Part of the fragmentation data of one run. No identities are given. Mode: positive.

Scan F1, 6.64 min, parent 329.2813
# ++, 10–30 %
119.0903,131.0899,243.2147,161.1370,97.1062,159.1206,105.0745,79.0611,97.0699,133.1060,163.1532,262.2292,83.0910,280.2367,67.0613
# +++, > 30 %
95.0903,279.2343,121.1058,261.2245,109.1056,81.0757,93.0753,135.1210,107.0903,123.1210,139.1164,149.1366,147.1214

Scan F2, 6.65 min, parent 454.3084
# +, ≤ 10 %
109.1068,175.1512,239.1841,155.0149,203.1466,119.0908
# ++, 10–30 %
185.1360,143.1118,437.3434,314.2773,282.2791,161.1368,173.1361,135.1217,187.1529,121.1061,159.1207,125.1011,191.1475,145.1066,149.1009,133.1066,123.1212,147.1211,201.1660,438.3539,107.0894
# +++, > 30 %
313.2765

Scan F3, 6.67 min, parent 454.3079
# +, ≤ 10 %
133.1056,257.1944,197.1362,239.1812,225.1670,199.1498,119.0912,163.1532
# ++, 10–30 %
185.1357,147.1201,109.1053,161.1378,125.1003,135.1223,437.3429,171.1192,173.1346,175.1516,149.1367,187.1532,282.2803,159.1220,201.1701,155.0132,191.1448,143.1121
# +++, > 30 %
313.2762,314.2793

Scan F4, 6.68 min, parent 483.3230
# +, ≤ 10 %
399.2500,189.1326,309.2990,145.1034,149.1031,446.2843,339.2924,147.1199,103.0449,397.2788,423.3224,334.2407,133.1032,184.1135,339.2651,285.2294
# ++, 10–30 %
333.2401,308.2954,441.3401
# +++, > 30 %
481.3293

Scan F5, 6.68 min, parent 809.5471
# ++, 10–30 %
484.3154,132.0754,487.3761,335.1908,481.3304
# +++, > 30 %
737.5031,131.0746,738.5057,483.3094,351.2520

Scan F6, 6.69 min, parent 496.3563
# +, ≤ 10 %
125.0039,185.0799,86.1018,313.2769,478.3322,258.1136,479.3333,105.1153,314.2801,186.0819
# ++, 10–30 %
104.1119
# +++, > 30 %
184.0770

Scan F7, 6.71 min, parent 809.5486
# ++, 10–30 %
482.3317,483.2998,335.1956,351.2528,511.3443,104.1108,466.3372,407.1785,807.4389,319.2275,738.5115,347.2207,175.1338,132.0763,479.2699,535.3255,117.0966,496.3454,325.2168,807.5386,467.3375
# +++, > 30 %
737.5045,518.3224,131.0744,481.3329,465.3342,459.2490,353.2011

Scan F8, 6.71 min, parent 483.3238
# +, ≤ 10 %
333.2407,423.3276,441.3342,308.2972,149.1037,480.2838,145.1077,411.3659,313.2841,397.2811,159.1180,464.2887
# +++, > 30 %
481.3298

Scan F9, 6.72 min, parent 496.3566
# +, ≤ 10 %
185.0799,125.0042,86.1022,313.2775,478.3307,258.1138,105.1148,314.2809
# ++, 10–30 %
104.1117
# +++, > 30 %
184.0772

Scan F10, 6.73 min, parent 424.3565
# +, ≤ 10 %
336.1957,135.1223,201.1308,149.1358,121.1071,109.1047,190.1370,107.0896,191.1100,151.0792,187.1145,133.1057,257.1943,95.0898,153.1309,189.1667,123.1232,176.1213,258.1965,317.1772
# ++, 10–30 %
335.1912,85.0339,353.2022,203.1464,175.1159,150.1039
# +++, > 30 %
149.1003,189.1311

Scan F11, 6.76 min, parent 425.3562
# +, ≤ 10 %
175.1149,203.1474,150.1037,257.1944,201.1307,335.1880,85.0332,107.0901,121.1083,135.1204,190.1326,174.1065,149.1354,203.1797,187.1178,123.1212,215.1439,353.1974,109.1060,355.2664,119.0888,189.0948,95.0906,258.1958,163.1149,145.1053
# +++, > 30 %
149.1002,189.1312

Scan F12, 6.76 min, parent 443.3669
# +, ≤ 10 %
190.1343,191.1092,151.0797,161.1362,123.1223,109.1065,201.1342,95.0916,187.1169,174.1079,159.1200,93.0747,147.1203,145.1050,135.1222,105.0719,426.3455,81.0760,149.1384,133.1054,423.3263,165.0952
# ++, 10–30 %
203.1470,150.1042,175.1143,425.3423
# +++, > 30 %
149.1006,189.1310

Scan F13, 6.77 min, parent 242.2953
# +++, > 30 %
85.1054,71.0910,143.0908

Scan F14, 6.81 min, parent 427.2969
# +, ≤ 10 %
150.1040,121.1051,135.1209,190.1347,151.0810,123.1222,425.3442,109.1042,355.2178,149.1361,145.1047,147.1236,337.2049,189.1025,175.1557,204.1511,93.0765,161.1396,215.1482,201.1295,215.1837,174.1079,163.1593,107.0914
# ++, 10–30 %
203.1479,175.1157
# +++, > 30 %
149.1003,189.1321

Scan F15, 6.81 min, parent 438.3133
# +, ≤ 10 %
155.0144,364.2666,149.0994,420.2890,285.3021,189.1320,109.1047,175.1137,421.2965,84.0860,151.0823,191.1116,175.1507,189.0108,97.1066,142.0312,423.3239,125.0044,203.1823,215.1808,133.1068,137.0632,107.0923,95.0888,268.2946
# ++, 10–30 %
284.2979,267.2910
# +++, > 30 %
266.2878

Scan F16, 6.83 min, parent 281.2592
# +, ≤ 10 %
105.0505,165.1302,151.1148
# ++, 10–30 %
79.0601,149.1383,69.0760,97.1048,161.1369,123.1208,91.0589,67.0605,163.1525,245.2292,175.1531,97.0698,139.1167
# +++, > 30 %
95.0906,81.0760,109.1056,83.0906,119.0894,121.1066,93.0752,107.0898,133.1056,105.0754,147.1216,135.1218

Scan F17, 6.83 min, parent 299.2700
# ++, 10–30 %
149.1366,69.0759,79.0601,123.1218,91.0593,163.1524,175.1522,245.2301,67.0614,137.1003,111.0870,97.0698,137.1374,263.2403
# +++, > 30 %
95.0907,109.1056,81.0754,107.0905,133.1060,121.1061,83.0910,97.1065,135.1205,147.1209,93.0746,105.0750,161.1368,119.0903

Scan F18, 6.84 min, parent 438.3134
# +, ≤ 10 %
149.1018,155.0143,285.3028,364.2627,140.0706,420.2938,173.0162,147.1217,337.2084,142.0323,98.9882,165.0952,109.1064,203.1467,365.2726,189.0173,355.2156,191.1075,107.0895,121.1086,255.0960,201.1674,95.0942,151.0791,335.1641
# ++, 10–30 %
267.2921,284.2986
# +++, > 30 %
266.2869

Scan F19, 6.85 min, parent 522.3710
# +, ≤ 10 %
185.0804,125.0037,504.3460,339.2895,86.1015,258.1141,131.0746,166.0690,505.3501,519.3065,105.1145
# ++, 10–30 %
104.1121
# +++, > 30 %
184.0772

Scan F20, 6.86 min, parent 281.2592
# ++, 10–30 %
79.0605,149.1354,69.0760,161.1369,135.1202,91.0602,97.0705,67.0613,105.0755,137.1013,175.1546,111.1224,137.1350,123.0851,151.1147,245.2312
# +++, > 30 %
95.0905,93.0760,81.0755,133.1054,121.1055,107.0903,109.1060,97.1066,119.0906,147.1205,83.0922,123.1205

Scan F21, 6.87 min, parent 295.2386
# ++, 10–30 %
161.1362,79.0605,153.1318,277.2210,163.1157,121.1050,105.0750,149.0274,99.0838,83.0550,95.0548,81.0393,147.1200,145.1058,97.0702,109.0689,159.1212
# +++, > 30 %
151.1156,179.1469,93.0751,95.0900,107.0904,135.1206,119.0906,109.1061,133.1052,91.0588,81.0750

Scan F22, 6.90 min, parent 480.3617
# +, ≤ 10 %
166.0669,185.0798,165.0948,105.1158,356.1517,149.0992,98.9882,310.1456,357.1518,241.1076,333.2411,143.0170,477.3006,135.1204,191.1098,151.0783,71.0789,97.1070,182.0306,425.3505,317.2490,167.0712
# ++, 10–30 %
181.0302,86.1015
# +++, > 30 %
184.0775,104.1119,125.0045,240.1031

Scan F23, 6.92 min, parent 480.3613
# +, ≤ 10 %
165.0959,185.0802,241.1049,356.1435,166.0668,105.1150,333.2435,191.1145,95.0910,478.3304,149.0997,310.1475,357.1505,87.1046,203.1448,215.1507,71.0808,98.9869,315.2326,189.1313,433.2387,425.3410
# ++, 10–30 %
240.1029,181.0302,86.1016
# +++, > 30 %
184.0774,104.1119,125.0044

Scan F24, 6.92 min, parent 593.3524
# +, ≤ 10 %
467.2394,97.1065,179.1471,111.1212,181.1090,146.0638,165.1317,193.1626,161.1361,83.0910,149.1368,175.1517,147.1215,133.1054,151.1158,163.1522,109.1056,125.1367,192.0678,299.1422
# ++, 10–30 %
263.2399,302.1610,245.2292,466.2350,303.1717,281.2504
# +++, > 30 %
301.1576,180.1056

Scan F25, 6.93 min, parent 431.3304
# +, ≤ 10 %
145.1030,137.0640,121.1061,255.2133,151.1172,414.3132,211.1510,109.1058,86.1005,119.0887,107.0903,149.1004,273.2206,113.0619,131.0909,171.1216
# ++, 10–30 %
272.2121,157.1062,413.3075,254.2010,159.1204,147.1210,132.1055,355.2648,175.1158,133.1060
# +++, > 30 %
271.2091,253.1983

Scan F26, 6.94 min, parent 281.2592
# ++, 10–30 %
91.0593,175.1520,149.1368,79.0598,245.2300,163.1524,137.1373,111.1211,67.0600,151.1160,137.1011,189.1674
# +++, > 30 %
95.0906,109.1058,133.1055,147.1208,81.0757,83.0908,119.0903,97.1061,107.0902,105.0745,121.1055,93.0746,135.1209,161.1366,69.0764,123.1215

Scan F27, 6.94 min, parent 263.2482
# +, ≤ 10 %
177.1669,123.0843
# ++, 10–30 %
79.0594,123.1216,137.1367,67.0613,175.1521,149.1376,163.1522,111.0865,219.2144,96.0940,137.1022,189.1686
# +++, > 30 %
95.0905,81.0760,109.1064,133.1057,119.0890,245.2304,105.0748,147.1214,91.0590,93.0754,161.1363,121.1065,107.0906,135.1217

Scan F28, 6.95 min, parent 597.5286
# +, ≤ 10 %
123.1209,189.1673,179.1829,153.1317
# ++, 10–30 %
97.1063,111.1213,264.2432,165.1317,83.0912,179.1468,193.1622,125.1369,149.1366,175.1522,161.1365,246.2326,151.1158,147.1215,163.1521,133.1054,95.0900,135.1215,207.1779,282.2536,109.1055
# +++, > 30 %
263.2402,245.2295,281.2506

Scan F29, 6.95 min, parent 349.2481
# ++, 10–30 %
135.1192,151.0438
# +++, > 30 %
151.0805,123.0484,337.2055,159.1227,209.1189

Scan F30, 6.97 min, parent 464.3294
# +, ≤ 10 %
315.2318,98.9898,109.1089,446.3061,175.1163,311.3147,150.1010,105.0743,123.1236,95.0910,151.0790,165.0961,317.1989,243.2116,355.2260,301.1597,149.1362,191.1116,294.3156
# ++, 10–30 %
149.1007,310.3122,293.3067,390.2780,189.1307,155.0148
# +++, > 30 %
292.3026

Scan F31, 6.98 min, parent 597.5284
# ++, 10–30 %
302.1583,111.1219,109.1058,179.1486,301.1593,462.2706,264.2434,180.1049,146.0642,125.1379,97.1058,165.1287,83.0906,207.1789,193.1620,174.0594,192.0694,175.1516,137.1001,133.1044,303.1634,149.1364,151.1156,167.1479
# +++, > 30 %
263.2404,281.2517,245.2307,161.1370

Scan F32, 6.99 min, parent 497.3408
# ++, 10–30 %
133.1051,333.2433,415.3293,161.1363,192.1112,477.2982,175.1507,481.3382
# +++, > 30 %
495.3126,184.0771,479.3223

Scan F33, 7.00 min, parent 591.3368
# +, ≤ 10 %
467.2377,214.0514,299.1425,304.1764,181.1093,293.2118,588.3313,589.3347,124.0799,468.2426,273.1673,131.0758,300.1447
# ++, 10–30 %
466.2352,302.1607,303.1728
# +++, > 30 %
301.1576,180.1061

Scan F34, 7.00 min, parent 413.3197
# +, ≤ 10 %
189.0941,133.1043,138.0683,121.1046,147.1207,149.1367,109.0721,123.0504,175.0777,81.0762,153.1344,105.0745,93.0758,107.0904,151.0807,95.0907,201.1685,109.1069,154.1357,175.1536,79.0608
# ++, 10–30 %
191.1130,163.0805,135.1216,178.0989,123.1202
# +++, > 30 %
137.0647,177.0936

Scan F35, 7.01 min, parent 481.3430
# ++, 10–30 %
165.0941,125.0026,240.1062,479.3124,149.1016,86.1021,181.0285,147.1220,177.0922,225.1016,81.0756,183.1214,135.1219,315.2320,109.1077,189.1624,231.1397
# +++, > 30 %
317.2484,184.0775,187.0386,224.0954,104.1117,318.2515

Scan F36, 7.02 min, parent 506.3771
# +, ≤ 10 %
185.0800,166.0674,105.1148,241.1055,143.0163,135.1214,98.9886,109.1081,87.1044,81.0742,163.1527,503.3143,147.1197,93.0783,504.3694,184.0367,197.1366,186.0800,175.1520,149.1373
# ++, 10–30 %
240.1028,181.0300,86.1018
# +++, > 30 %
184.0770,104.1122,125.0043

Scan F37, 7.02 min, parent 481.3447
# ++, 10–30 %
240.1061,149.1001,125.0047,318.2556,280.1557,187.0387,107.0911,86.1019,109.1082,315.2335,133.1080,165.0950,355.1788,181.0323,95.0908,463.3078,225.1003
# +++, > 30 %
224.0957,317.2475,184.0765,104.1114

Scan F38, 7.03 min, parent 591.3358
# +, ≤ 10 %
467.2372,304.1768,181.1084,131.0756,300.1458,124.0808,468.2417,464.2209,589.3395,344.1739,369.2838,214.0517,273.1660,121.1048,588.3375,180.0686
# ++, 10–30 %
466.2339,303.1725,302.1605,299.1416
# +++, > 30 %
301.1579,180.1062

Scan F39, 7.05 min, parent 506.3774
# +, ≤ 10 %
131.0750,185.0791,503.3091,503.3468,241.1048,163.1541,105.1142,123.1222,143.0145,163.0185,504.3204,111.0853,98.9901,109.1054,95.0903,166.0677,186.0810,488.3563
# ++, 10–30 %
240.1032,181.0297,86.1017
# +++, > 30 %
184.0769,104.1120,125.0044

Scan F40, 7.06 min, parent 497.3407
# ++, 10–30 %
131.0758,462.2675,179.0713,145.1051
# +++, > 30 %
495.3152,184.0764

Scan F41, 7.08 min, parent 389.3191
# ++, 10–30 %
175.1516,121.1060,372.3012,163.1519,201.1682,119.0903,177.1318,145.1054,109.1058,235.1733,95.0906,261.1887,189.1678,159.1214,187.1532,229.2002,289.2203,229.1634,243.2153,149.1009
# +++, > 30 %
371.2973,135.1211,215.1830,147.1212,149.1368,133.1058,161.1365,107.0898

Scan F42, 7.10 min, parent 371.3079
# ++, 10–30 %
173.1356
# +++, > 30 %
133.1057,135.1207,161.1364,147.1209,149.1370,215.1832,107.0900,119.0902,109.1058,121.1052,201.1673,175.1523,105.0744,95.0907,159.1213,145.1059,81.0749,93.0745,187.1518,261.1881,211.1513,229.1984,229.1626,131.0893,189.1675,163.1524,321.2610

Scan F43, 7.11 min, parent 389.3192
# ++, 10–30 %
107.0902,201.1668,159.1207,109.1057,119.0901,163.1528,95.0901,261.1869,175.1521,372.2990,187.1528,229.1993,105.0749,81.0759,235.1731,173.1364,177.1320,339.2718,275.2042,211.1530
# +++, > 30 %
371.2968,135.1214,147.1209,161.1360,215.1836,149.1365,121.1058,133.1050

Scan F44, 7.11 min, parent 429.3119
# ++, 10–30 %
159.1219,213.1666,109.1059,173.1031
# +++, > 30 %
85.0345,175.1154,271.2079,121.1047,135.1217,253.2013,147.1211,132.1051,426.3655,135.0854,427.3610,133.1057,161.1354,149.1391,371.2988,171.1161,191.1077,151.0797,107.0907,149.1002,81.0756

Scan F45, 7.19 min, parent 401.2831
# +, ≤ 10 %
152.0827,177.0945,177.1305,95.0914,189.0956,135.1195,192.1134,123.0867,118.0920,123.1227,121.1064,159.1211,135.0838,195.1401,147.1240,165.0938,107.0906,149.1384,179.1095,93.0759,163.1159,203.1108,263.2085,163.0771,181.1244
# ++, 10–30 %
191.1113,205.1254
# +++, > 30 %
151.0797

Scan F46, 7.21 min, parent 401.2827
# +, ≤ 10 %
192.1149,135.1195,203.1092,107.0886,95.0878,123.0855,206.1301,189.0963,177.1310,176.0873,149.1386,159.1207,165.0961,149.0979,150.0707,147.1201,217.1289,109.1048,163.0762,263.2039,161.1376,133.1073,175.1539
# ++, 10–30 %
152.0833,205.1257,177.0950
# +++, > 30 %
151.0794,191.1101

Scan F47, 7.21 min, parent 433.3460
# +, ≤ 10 %
113.0638,123.0484,121.1055,413.3423,149.1004,175.1512,357.2812,107.0901,416.3261,173.1352,150.1049,163.0790,93.0748,133.1070,109.1068,201.1635,215.1842,163.1521,106.0705,131.0906
# ++, 10–30 %
274.2290,161.1368,415.3250,256.2184,147.1223,159.1198
# +++, > 30 %
273.2252,255.2134

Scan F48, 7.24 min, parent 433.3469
# +, ≤ 10 %
106.0686,173.1382,416.3272,201.1698,113.0653,413.3469,175.1516,149.0999,397.3110,123.0489,357.2837,121.1059,95.0881,149.1366,105.0737,109.1050,162.1397,187.1533,119.0890
# ++, 10–30 %
161.1365,256.2173,274.2290,415.3254,147.1208,159.1202,384.2963
# +++, > 30 %
273.2249,255.2132

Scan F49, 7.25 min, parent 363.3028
# +, ≤ 10 %
177.0941,150.0725,95.0906
# ++, 10–30 %
163.0801,149.0644,137.0646
# +++, > 30 %
123.0490

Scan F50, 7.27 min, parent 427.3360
# +, ≤ 10 %
152.0835,135.1217,189.1324,135.0853,149.0983,95.0898,205.1266,177.0950,375.2425,133.1024,358.2383,163.0784,165.0956,159.1225,161.1345,191.1838,203.1079,176.1186,161.1003,121.1067,123.0844,149.1355,107.0888
# ++, 10–30 %
191.1101,175.1155,339.2233,357.2313
# +++, > 30 %
151.0795

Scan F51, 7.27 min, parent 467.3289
# +, ≤ 10 %
151.0792,194.1312,465.3022,193.1233,152.0785,339.2300,319.2576,465.2354,296.1762
# ++, 10–30 %
318.2514
# +++, > 30 %
317.2475

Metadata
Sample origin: Mus musculus
Mass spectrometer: impact
Health: Chagas disease (infected)
Infection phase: post
Time: day 90 post-infection
Material: feces
Treatment: Trypanosoma cruzi infection (CL+Luc)
Method: LC-MS C18 positive ESI, maXis Impact
Extract: 50% methanol
Latitude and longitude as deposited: 32.84 N, 117.26 W
